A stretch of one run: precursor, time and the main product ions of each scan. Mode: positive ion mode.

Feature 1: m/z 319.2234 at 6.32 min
peak|Ion m/z|INTENSITY
1|184.9904|60
2|207.0529|38
3|253.2510|49
4|261.1879|138
5|293.1593|15
6|301.2169|310
7|302.2097|44
8|303.2195|91
9|313.1511|64
10|317.2136|90
11|317.2898|89
12|319.2231|999

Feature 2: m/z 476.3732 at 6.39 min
peak|Ion m/z|INTENSITY
1|93.0692|189
2|95.0802|189
3|125.0992|229
4|127.0778|173
5|157.0977|137
6|161.0983|163
7|161.1381|258
8|164.1544|144
9|166.1316|131
10|170.1153|140
11|181.1295|248
12|183.1074|215
13|188.0899|150
14|195.1446|183
15|203.0604|193
16|203.1829|183
17|205.0559|170
18|209.1561|215
19|231.2027|134
20|276.1731|170
21|287.1828|153
22|289.1084|186
23|304.1849|160
24|319.2213|212
25|334.1990|157
26|370.3560|137
27|399.3078|157
28|417.3505|199
29|430.3777|421
30|461.3303|176
31|472.1808|271
32|473.1815|294
33|473.3551|529
34|474.2309|137
35|474.3452|300
36|476.3796|999

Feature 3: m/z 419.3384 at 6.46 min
peak|Ion m/z|INTENSITY
1|95.0836|218
2|118.0844|563
3|153.0527|999
4|178.0914|781
5|189.1709|631
6|201.0317|631
7|223.1713|712
8|229.1938|827
9|247.1716|322
10|257.2229|528
11|277.2246|448
12|297.2842|551
13|299.2735|861
14|300.2742|414
15|303.2358|494
16|339.1238|517
17|356.2689|471
18|359.2560|609
19|360.3235|804
20|361.1677|551
21|379.2074|436
22|385.2783|563
23|389.1824|459
24|399.3538|195
25|417.3051|563

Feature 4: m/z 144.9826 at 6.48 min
peak|Ion m/z|INTENSITY
1|103.9555|119
2|121.9664|999
3|122.9695|94
4|125.9584|43
5|131.9632|223
6|144.9809|988

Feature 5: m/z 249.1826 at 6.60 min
peak|Ion m/z|INTENSITY
1|95.0915|60
2|153.0913|74
3|166.9838|36
4|177.1709|89
5|185.0491|61
6|209.1932|21
7|213.1643|52
8|231.1749|49
9|231.2057|85
10|232.2136|48
11|233.1434|46
12|233.1946|53
13|233.2282|57
14|245.1016|65
15|247.1324|38
16|249.1808|999

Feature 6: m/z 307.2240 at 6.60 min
peak|Ion m/z|INTENSITY
1|149.1308|128
2|151.1500|70
3|173.1419|118
4|175.1517|86
5|179.0999|106
6|198.0999|99
7|213.1667|84
8|217.1076|74
9|231.2113|75
10|232.2149|51
11|265.1075|108
12|291.2275|91
13|305.2455|228
14|307.2218|999

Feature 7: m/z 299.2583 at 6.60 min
peak|Ion m/z|INTENSITY
1|81.0682|202
2|83.0974|100
3|93.0705|162
4|95.0841|205
5|111.1124|151
6|113.0927|176
7|125.0955|148
8|125.1289|222
9|139.1103|157
10|147.1215|159
11|155.1460|162
12|163.1113|248
13|184.0900|128
14|192.1400|128
15|193.1677|151
16|199.1591|273
17|219.1811|140
18|228.1769|233
19|233.2250|268
20|234.2330|154
21|235.2346|236
22|243.2126|100
23|253.2486|128
24|255.2078|125
25|257.2498|245
26|258.2488|159
27|261.2281|185
28|262.2132|83
29|263.2319|85
30|279.2339|276
31|280.2752|120
32|281.2434|478
33|282.2588|222
34|297.1707|108
35|297.2274|100
36|299.2612|999

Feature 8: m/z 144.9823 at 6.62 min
peak|Ion m/z|INTENSITY
1|103.9563|79
2|121.9649|694
3|131.9610|134
4|144.9833|999

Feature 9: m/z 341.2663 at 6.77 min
peak|Ion m/z|INTENSITY
1|95.0880|267
2|99.0771|378
3|110.0718|206
4|163.0801|247
5|177.1268|164
6|181.1234|222
7|197.0399|243
8|212.0884|148
9|216.1409|230
10|247.2358|201
11|261.2221|181
12|265.1079|234
13|276.2003|267
14|277.2309|78
15|279.2287|506
16|280.2589|144
17|283.1518|181
18|283.2653|432
19|290.1821|111
20|295.2350|189
21|296.2947|321
22|298.2832|181
23|300.2747|210
24|305.2495|234
25|307.2629|218
26|317.2508|197
27|321.1360|280
28|325.1956|144
29|333.2263|197
30|338.6835|123
31|339.2507|999

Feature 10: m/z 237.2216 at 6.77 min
peak|Ion m/z|INTENSITY
1|95.0874|232
2|105.0682|184
3|109.1005|182
4|123.1136|137
5|139.0990|47
6|149.1284|234
7|181.1223|192
8|219.2079|279
9|235.2043|172
10|237.2182|999

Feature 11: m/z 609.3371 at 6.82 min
peak|Ion m/z|INTENSITY
1|133.0799|100
2|138.1355|78
3|155.1081|79
4|157.1214|74
5|193.1579|110
6|211.1416|78
7|223.1314|83
8|229.1205|79
9|241.1857|69
10|263.1816|74
11|267.2401|144
12|270.3150|104
13|274.1753|72
14|278.2559|74
15|279.1969|78
16|281.1660|69
17|289.2079|72
18|309.2207|74
19|312.2523|139
20|314.2680|227
21|315.2621|74
22|321.2303|85
23|322.2424|158
24|328.2298|90
25|333.2329|72
26|356.1838|81
27|381.2754|74
28|383.2078|109
29|383.2667|72
30|447.2791|85
31|486.2951|108
32|573.4244|79
33|592.4785|81
34|607.3178|290
35|607.3564|108
36|609.3381|999

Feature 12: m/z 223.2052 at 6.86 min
peak|Ion m/z|INTENSITY
1|95.0785|148
2|97.0970|135
3|107.0848|142
4|108.0911|121
5|109.1045|160
6|111.0881|56
7|123.1146|154
8|135.1214|92
9|137.1371|104
10|153.1293|100
11|163.1500|164
12|205.1921|323
13|207.0954|58
14|223.2079|999

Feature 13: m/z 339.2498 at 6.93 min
peak|Ion m/z|INTENSITY
1|117.0725|63
2|125.0957|59
3|142.9940|35
4|175.1408|48
5|217.0382|36
6|227.0557|29
7|231.2072|57
8|237.1900|39
9|249.2186|88
10|277.2065|28
11|291.1900|49
12|296.2480|61
13|303.2399|25
14|305.2399|15
15|306.2483|70
16|314.1553|68
17|315.1514|46
18|317.1601|60
19|321.2350|40
20|322.1655|41
21|323.2813|68
22|329.1987|41
23|336.2615|27
24|336.9707|26
25|337.1028|285
26|337.2020|97
27|337.2332|63
28|337.2829|54
29|339.2478|999

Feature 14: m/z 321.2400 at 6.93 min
peak|Ion m/z|INTENSITY
1|82.0230|53
2|87.0435|31
3|120.0509|28
4|135.1190|29
5|193.1294|19
6|209.1473|29
7|220.1813|38
8|259.2324|21
9|259.8785|15
10|269.2218|34
11|275.1973|23
12|278.2000|26
13|291.2000|21
14|305.2452|30
15|311.1842|12
16|319.1431|13
17|319.2229|312
18|321.2379|999

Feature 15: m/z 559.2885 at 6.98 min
peak|Ion m/z|INTENSITY
1|97.0639|6
2|133.0860|11
3|177.1128|6
4|190.1589|5
5|193.1222|8
6|239.0877|6
7|243.1212|12
8|261.1111|7
9|262.0684|5
10|265.1063|6
11|309.2351|9
12|315.0865|6
13|330.2073|6
14|333.1383|6
15|333.2474|5
16|349.1976|7
17|359.2142|7
18|383.2473|6
19|385.7538|6
20|386.1917|6
21|390.2671|6
22|391.2804|6
23|395.3190|5
24|420.2464|6
25|435.3157|7
26|439.3375|55
27|440.3459|25
28|443.3131|6
29|456.3400|7
30|479.3266|7
31|480.3390|6
32|511.2776|6
33|556.3833|9
34|557.3411|15
35|557.4224|10
36|559.2893|999

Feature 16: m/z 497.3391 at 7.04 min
peak|Ion m/z|INTENSITY
1|81.0685|15
2|92.0604|14
3|121.0411|80
4|127.0764|14
5|163.1457|14
6|201.1519|14
7|207.1026|14
8|256.2335|13
9|274.1336|17
10|275.1599|20
11|411.2611|15
12|423.2601|15
13|479.3275|420
14|480.3355|130
15|495.3011|14
16|495.3444|51
17|497.3399|999

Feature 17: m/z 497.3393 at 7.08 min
peak|Ion m/z|INTENSITY
1|95.0851|609
2|121.0395|518
3|148.1142|639
4|151.1156|458
5|177.1133|301
6|181.1199|488
7|183.0967|451
8|190.0636|383
9|194.1238|308
10|195.0719|571
11|205.0642|406
12|207.0967|661
13|209.0789|376
14|211.1661|496
15|223.1365|428
16|224.1034|301
17|231.2096|511
18|239.0885|466
19|243.0331|315
20|245.1054|398
21|261.1500|481
22|263.1527|406
23|277.1730|391
24|279.2264|376
25|281.2408|526
26|293.0577|526
27|309.2445|331
28|323.2591|736
29|345.2398|376
30|375.2422|578
31|390.3366|376
32|425.3394|376
33|437.3319|503
34|495.3363|909
35|495.3599|999
36|495.4046|331

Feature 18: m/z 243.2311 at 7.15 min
peak|Ion m/z|INTENSITY
1|101.0593|71
2|243.2320|999

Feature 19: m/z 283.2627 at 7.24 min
peak|Ion m/z|INTENSITY
1|83.0851|40
2|95.0850|223
3|97.0640|42
4|97.1021|92
5|99.1151|43
6|100.0709|40
7|107.0914|37
8|109.1006|79
9|111.1172|68
10|115.0753|64
11|121.0998|121
12|123.1165|147
13|135.1155|87
14|137.1336|74
15|149.1315|94
16|151.1499|68
17|157.1526|56
18|163.1438|69
19|167.1423|42
20|185.1546|62
21|195.1711|41
22|207.2104|192
23|219.2120|178
24|220.2125|51
25|223.2405|41
26|225.2205|119
27|237.2230|293
28|243.2311|999
29|244.2374|41
30|247.2373|108
31|251.2365|105
32|261.2460|163
33|265.2519|222
34|266.2481|46
35|281.2465|43
36|283.2657|707

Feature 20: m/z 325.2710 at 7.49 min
peak|Ion m/z|INTENSITY
1|109.1065|42
2|112.1214|26
3|113.0645|45
4|113.0925|39
5|130.9980|40
6|135.1127|19
7|147.1162|23
8|151.1489|25
9|163.1471|26
10|167.0399|41
11|173.1110|35
12|181.1210|27
13|207.1690|32
14|219.2130|24
15|227.1919|24
16|237.2157|34
17|238.1868|28
18|243.2049|37
19|261.2159|13
20|263.2375|23
21|267.2697|72
22|269.2413|25
23|277.2126|38
24|278.2213|42
25|279.2331|243
26|279.2711|38
27|280.2396|36
28|307.2695|53
29|309.2866|29
30|323.1790|34
31|323.2163|50
32|323.2450|42
33|325.2698|999

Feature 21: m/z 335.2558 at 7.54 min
peak|Ion m/z|INTENSITY
1|103.0738|37
2|109.1070|48
3|152.1523|68
4|197.0522|48
5|207.1989|44
6|228.1779|66
7|289.2442|39
8|291.2197|70
9|292.2280|42
10|293.7858|41
11|297.2662|111
12|333.2489|33
13|333.2819|35
14|335.2523|999

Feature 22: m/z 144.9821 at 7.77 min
peak|Ion m/z|INTENSITY
1|103.9558|168
2|121.9659|841
3|122.9705|35
4|131.9612|125
5|144.9812|999

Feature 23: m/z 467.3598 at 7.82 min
peak|Ion m/z|INTENSITY
1|407.3280|999
2|408.3313|323
3|409.3390|51
4|465.3411|160
5|467.3613|696

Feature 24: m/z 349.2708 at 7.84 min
peak|Ion m/z|INTENSITY
1|91.9774|9
2|109.1021|11
3|146.0368|5
4|147.1180|11
5|231.2094|8
6|287.1922|10
7|331.2223|12
8|333.1677|6
9|347.1532|8
10|347.2600|35
11|349.2693|999

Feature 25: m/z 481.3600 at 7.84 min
peak|Ion m/z|INTENSITY
1|97.1035|12
2|110.1048|7
3|122.1024|9
4|137.0982|8
5|163.0709|8
6|165.0578|14
7|165.1264|9
8|181.0859|9
9|191.0955|7
10|205.1204|8
11|207.1017|7
12|212.1292|7
13|217.2014|9
14|227.1233|10
15|235.2163|12
16|249.1419|7
17|255.2292|11
18|258.9795|7
19|259.1621|9
20|260.1708|8
21|297.0779|7
22|303.3029|9
23|325.2841|17
24|381.3194|7
25|382.2819|7
26|383.3398|9
27|388.1971|7
28|397.2962|7
29|421.1376|7
30|423.3159|9
31|435.3645|13
32|441.1149|9
33|460.3108|8
34|461.3380|8
35|479.3519|62
36|481.3583|999

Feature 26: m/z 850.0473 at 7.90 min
peak|Ion m/z|INTENSITY
1|121.0615|51
2|194.0015|58
3|219.1402|65
4|221.1111|51
5|225.0477|59
6|227.9301|59
7|227.9629|63
8|231.9104|56
9|245.9375|101
10|249.9030|68
11|252.9536|74
12|273.1364|52
13|299.9250|83
14|307.9697|58
15|319.9320|128
16|328.9677|48
17|374.1908|50
18|383.3034|59
19|407.1982|57
20|423.3173|103
21|432.9572|55
22|461.2473|49
23|477.2646|50
24|506.3312|48
25|517.3849|68
26|519.2666|49
27|543.9685|93
28|616.3743|55
29|675.9598|67
30|694.0020|60
31|694.9765|56
32|807.9976|999
33|809.0060|320
34|809.9909|82
35|847.5651|146
36|850.0484|455

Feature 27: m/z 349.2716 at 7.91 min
peak|Ion m/z|INTENSITY
1|89.0625|88
2|151.0830|49
3|186.1211|34
4|187.1438|55
5|193.8923|16
6|225.2516|35
7|248.1657|49
8|291.2647|24
9|295.2282|51
10|305.2491|51
11|331.3229|67
12|346.9869|44
13|347.2964|85
14|349.2694|999

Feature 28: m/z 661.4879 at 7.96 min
peak|Ion m/z|INTENSITY
1|87.0408|17
2|115.0725|18
3|117.0915|28
4|145.0455|18
5|175.1294|22
6|176.1352|18
7|191.0651|13
8|197.1868|17
9|225.1389|14
10|227.1986|14
11|228.1220|13
12|230.1433|18
13|268.1258|14
14|271.1341|13
15|283.2480|13
16|301.1753|16
17|303.2229|14
18|310.1359|21
19|319.1492|14
20|337.1143|24
21|351.2751|17
22|353.2321|20
23|354.2384|16
24|359.1866|24
25|364.2868|13
26|377.1954|16
27|416.2293|15
28|498.3634|13
29|545.3814|19
30|585.5836|15
31|599.4498|15
32|658.4702|28
33|658.5283|18
34|659.3732|23
35|659.4625|53
36|661.4844|999

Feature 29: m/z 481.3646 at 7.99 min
peak|Ion m/z|INTENSITY
1|95.0869|35
2|101.0687|23
3|149.0599|41
4|187.1435|58
5|189.0926|35
6|193.1523|25
7|199.1613|44
8|200.1932|24
9|223.1393|51
10|224.2321|22
11|227.1046|21
12|235.1256|24
13|237.1611|25
14|239.0592|30
15|239.1687|37
16|251.1707|43
17|252.2304|50
18|257.2243|22
19|262.2610|22
20|266.2616|37
21|270.2441|47
22|280.2692|81
23|281.1387|37
24|326.3018|27
25|327.1039|29
26|346.2402|34
27|368.3366|32
28|439.3203|38
29|443.3478|30
30|444.4298|34
31|462.4286|36
32|463.4009|54
33|463.4464|29
34|466.3688|26
35|479.3446|111
36|481.3670|999

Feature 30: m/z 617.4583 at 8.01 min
peak|Ion m/z|INTENSITY
1|175.1135|96
2|176.1064|121
3|201.1232|62
4|204.0589|76
5|215.1294|57
6|219.2127|75
7|227.1989|82
8|227.2217|68
9|231.9123|71
10|239.0473|87
11|247.0471|79
12|291.1992|76
13|317.1716|242
14|317.2270|81
15|323.2592|68
16|329.1638|71
17|337.2682|75
18|358.2779|75
19|363.2821|85
20|367.3235|90
21|369.1990|64
22|383.1595|92
23|393.2569|84
24|401.3197|68
25|423.3120|65
26|487.3193|70
27|568.5348|64
28|579.5033|78
29|585.3760|68
30|600.5196|71
31|601.3690|61
32|601.4316|71
33|614.4870|62
34|615.3782|193
35|615.4357|393
36|617.4559|999

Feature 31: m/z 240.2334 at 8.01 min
peak|Ion m/z|INTENSITY
1|156.8889|213
2|223.1673|143
3|240.2308|999

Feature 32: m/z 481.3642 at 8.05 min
peak|Ion m/z|INTENSITY
1|109.0618|26
2|123.1138|17
3|177.1154|23
4|189.1637|23
5|190.1350|24
6|193.1369|18
7|206.0936|17
8|211.1454|21
9|240.1606|18
10|251.1266|16
11|263.1597|19
12|269.2860|15
13|285.1833|17
14|293.1352|15
15|310.3100|15
16|311.2770|21
17|349.2325|17
18|353.1720|34
19|393.9120|19
20|405.1492|20
21|409.3122|17
22|412.1915|16
23|417.2202|19
24|419.3203|15
25|423.3203|27
26|440.2202|22
27|449.3242|19
28|463.4029|143
29|464.4011|46
30|466.4209|21
31|478.3536|29
32|479.2638|48
33|479.3242|59
34|479.3506|41
35|479.8361|16
36|481.3632|999

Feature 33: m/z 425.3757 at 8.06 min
peak|Ion m/z|INTENSITY
1|91.0534|431
2|109.1023|999
3|122.0696|298
4|123.0657|280
5|126.1001|231
6|137.1401|320
7|142.1252|280
8|143.0205|253
9|149.1329|582
10|163.1511|435
11|165.0228|231
12|174.1236|253
13|178.1717|231
14|187.1447|235
15|189.1636|328
16|191.0163|240
17|195.0080|413
18|195.1743|826
19|198.9938|222
20|203.1893|280
21|206.2022|257
22|217.2036|355
23|225.2213|386
24|232.2106|244
25|257.2351|266
26|273.2233|315
27|277.2640|284
28|297.2757|218
29|301.2599|262
30|311.2688|222
31|339.3017|373
32|352.3027|226
33|385.2397|315
34|407.3679|364
35|408.3765|302
36|423.3238|378

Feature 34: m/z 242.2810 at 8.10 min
peak|Ion m/z|INTENSITY
1|101.0593|31
2|183.1073|54
3|242.2833|999

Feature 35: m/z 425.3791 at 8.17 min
peak|Ion m/z|INTENSITY
1|93.0684|170
2|95.0852|423
3|109.1042|286
4|123.1158|135
5|132.0907|163
6|133.1068|130
7|135.1193|198
8|141.0923|120
9|147.1188|154
10|151.1393|154
11|161.1337|163
12|162.1360|168
13|173.1443|227
14|185.1360|175
15|188.1397|123
16|189.0027|151
17|189.1491|130
18|192.1800|120
19|198.1854|170
20|203.1766|272
21|218.1972|161
22|256.2128|135
23|259.2453|158
24|272.2145|149
25|285.2546|172
26|289.1266|130
27|328.2601|123
28|344.3088|156
29|351.1667|130
30|377.2003|125
31|407.3747|210
32|408.3620|135
33|423.1912|260
34|423.3273|999
35|423.3727|172
36|425.3835|957

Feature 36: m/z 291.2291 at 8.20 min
peak|Ion m/z|INTENSITY
1|95.0868|68
2|163.0734|135
3|166.0979|100
4|172.0597|109
5|249.1493|159
6|273.1833|141
7|289.1090|97
8|289.2488|90
9|291.2320|999

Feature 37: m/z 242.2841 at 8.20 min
peak|Ion m/z|INTENSITY
1|125.0929|37
2|177.1294|55
3|224.0791|53
4|224.2121|69
5|242.2866|999

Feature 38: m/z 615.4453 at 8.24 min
peak|Ion m/z|INTENSITY
1|89.0546|67
2|139.0434|84
3|145.1064|81
4|167.1067|67
5|177.0899|54
6|184.1000|55
7|209.0796|78
8|227.1228|56
9|227.1660|69
10|233.1496|56
11|268.9955|88
12|283.1817|153
13|309.1792|54
14|311.1491|64
15|329.2438|58
16|331.1723|108
17|341.1868|62
18|343.2276|51
19|358.0790|52
20|359.0707|53
21|361.0227|93
22|361.1977|63
23|372.1093|52
24|373.1006|59
25|385.2687|89
26|391.2883|60
27|404.3062|58
28|427.3759|53
29|461.3297|62
30|578.4568|66
31|578.5122|54
32|596.5333|62
33|597.5351|55
34|613.4022|113
35|613.4396|136
36|615.4398|999

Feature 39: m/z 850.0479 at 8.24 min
peak|Ion m/z|INTENSITY
1|175.9965|67
2|179.9774|46
3|189.1286|40
4|205.1192|56
5|205.1535|39
6|219.0545|62
7|229.9254|48
8|234.1171|41
9|237.1095|49
10|257.9405|49
11|279.2367|47
12|297.9374|54
13|319.9301|46
14|331.1684|39
15|333.1622|53
16|337.9461|46
17|357.2167|55
18|393.1894|58
19|407.2385|45
20|429.9502|44
21|451.9472|52
22|461.9840|43
23|484.3199|39
24|563.9745|134
25|584.9868|41
26|657.9608|39
27|675.9692|205
28|758.4386|43
29|760.9155|51
30|808.0005|999
31|808.9954|139
32|810.0216|74
33|831.5769|41
34|847.6010|46
35|848.4739|52
36|850.0468|464

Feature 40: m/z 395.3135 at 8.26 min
peak|Ion m/z|INTENSITY
1|123.0878|104
2|124.0867|58
3|125.0971|81
4|135.1183|84
5|175.1386|54
6|192.1794|85
7|215.2651|76
8|223.0923|27
9|315.1853|85
10|338.0991|40
11|376.3700|115
12|393.1523|56
13|393.1887|84
14|393.2827|34
15|395.3120|999

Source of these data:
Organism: Homo sapiens
Instrument: maXis
Preparation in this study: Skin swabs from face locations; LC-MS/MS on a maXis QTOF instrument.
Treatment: Colgate facial cleanser
Material: facial skin swab
Time: day 14, 88 hours after use
Dataset: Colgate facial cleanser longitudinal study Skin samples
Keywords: Facial cleanser, skin, temporal
Accession: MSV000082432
